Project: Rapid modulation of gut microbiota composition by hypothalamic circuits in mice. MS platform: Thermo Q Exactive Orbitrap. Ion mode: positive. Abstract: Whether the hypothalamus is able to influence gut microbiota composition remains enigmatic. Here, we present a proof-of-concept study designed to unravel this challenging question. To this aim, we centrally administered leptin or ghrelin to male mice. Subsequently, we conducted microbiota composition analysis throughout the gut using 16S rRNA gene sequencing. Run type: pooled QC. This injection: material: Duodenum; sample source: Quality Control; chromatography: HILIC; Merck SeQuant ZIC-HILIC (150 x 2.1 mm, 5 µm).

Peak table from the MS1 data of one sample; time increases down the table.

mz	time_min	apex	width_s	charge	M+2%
83.0811	17.21	1.5e5	103	-	-
430.2653	17.21	7.9e4	13	-	-
402.2451	17.21	4.6e4	13	-	-
104.0706	17.27	1.3e6	36	-	-
79.9897	17.27	7.3e5	23	-	-
260.1965	17.27	6.9e5	16	1	-
345.2127	17.27	2.3e5	19	-	-
187.1440	17.27	1.1e5	16	-	-
597.8527	17.27	5.4e4	32	2	-
74.0964	17.32	1.6e6	32	-	-
227.1248	17.32	6.4e5	135	-	-
244.1652	17.32	2.7e5	13	-	-
315.2022	17.32	1.9e5	19	-	-
83.0802	17.32	1.3e5	22	-	-
246.1556	17.32	1.3e5	13	-	-
177.0609	17.32	7.9e4	13	-	-
202.1549	17.32	6.7e4	112	-	-
123.0997	17.32	6.5e4	103	-	-
135.0876	17.32	6.2e4	26	-	-
140.0705	17.32	5.4e4	231	-	-
126.0914	17.32	4.9e4	167	-	-
179.1178	17.32	4.2e4	254	-	-
81.0645	17.32	4.1e4	42	-	-
142.0263	17.32	4.0e4	151	-	-
128.0705	17.37	1.2e6	42	1	-
115.0865	17.37	7.0e5	32	1	-
317.1927	17.37	5.4e5	16	-	-
338.1817	17.37	4.2e5	13	-	-
118.0662	17.37	3.2e5	16	-	-
114.0982	17.37	1.2e5	19	-	-
359.2031	17.37	8.8e4	16	-	-
333.2127	17.37	7.9e4	10	-	-
292.2266	17.37	5.0e4	23	-	-
346.2075	17.37	4.7e4	19	-	-
168.1130	17.37	4.7e4	19	-	-
192.0765	17.37	4.4e4	39	-	-
210.1123	17.37	4.4e4	32	-	-
152.0584	17.37	4.2e4	113	-	-
190.1072	17.37	4.1e4	36	-	-
85.0760	17.37	3.9e4	36	-	-
373.3135	17.37	3.8e4	71	-	-
199.1076	17.37	3.8e4	29	-	-
262.1755	17.43	7.5e4	13	-	-
132.1072	17.48	5.8e4	45	-	-
428.7842	17.53	1.6e5	16	2	-
390.2336	17.53	7.9e4	13	-	-
244.1289	17.53	7.2e4	13	-	-
298.1506	17.53	6.9e4	13	-	-
284.1349	17.59	4.3e5	13	-	-
310.1756	17.59	1.9e5	16	-	-
306.1168	17.59	9.6e4	16	-	-
288.2277	17.64	6.9e5	13	1	-
79.9897	17.64	6.7e5	23	-	-
243.1085	17.64	5.0e5	23	1	-
144.6177	17.64	2.2e5	13	-	-
260.1714	17.64	2.2e5	13	-	-
347.2031	17.64	1.5e5	10	-	-
301.1865	17.64	1.5e5	13	-	-
402.2343	17.64	8.1e4	16	-	-
303.1769	17.64	5.2e4	23	-	-
213.0980	17.70	1.6e6	16	1	-
270.1193	17.70	4.6e5	19	-	-
213.6390	17.70	1.3e5	16	-	-
235.0799	17.70	1.1e5	20	-	-
292.1013	17.70	8.6e4	16	-	-
336.2439	17.70	7.1e4	16	-	-
250.1218	17.70	6.5e4	20	-	-
289.1866	17.75	3.4e5	13	-	-
138.1024	17.75	6.7e4	29	-	-
265.0904	17.80	8.1e4	23	-	-
278.1277	17.80	6.0e4	39	-	-
331.1971	17.86	1.7e5	19	-	-
152.1252	17.86	9.2e4	20	-	-
184.1079	17.86	4.1e4	94	-	-
166.0804	17.86	4.0e4	225	-	-
144.9821	17.91	1.1e6	142	-	-
120.0655	17.91	1.1e6	147	-	-
79.9897	17.91	6.6e5	42	-	-
167.1178	17.91	1.7e5	16	-	-
83.0402	17.91	1.4e5	61	-	-
513.3085	17.91	1.1e5	16	-	-
268.1376	17.91	1.1e5	13	-	-
114.0337	17.91	1.1e5	65	-	-
175.1074	17.91	1.0e5	110	-	-
130.0610	17.91	4.1e4	209	-	-
74.0964	17.97	1.6e6	36	-	-
90.0578	17.97	4.5e4	19	-	-
636.5545	17.97	4.4e4	462	-	-
426.3206	17.97	4.1e4	65	-	-
154.0861	17.97	4.0e4	205	-	-
302.2433	18.02	3.5e5	16	-	-
319.1970	18.02	2.1e5	16	-	-
114.0994	18.02	1.0e5	45	-	-
365.2388	18.02	9.9e4	13	-	-
115.0724	18.02	4.2e4	78	-	-
90.0884	18.02	3.7e4	148	-	-
104.0705	18.07	1.6e6	39	-	-
111.0553	18.07	1.5e6	13	1	-
74.0601	18.07	1.4e6	484	-	-
62.0603	18.07	8.8e5	321	-	-
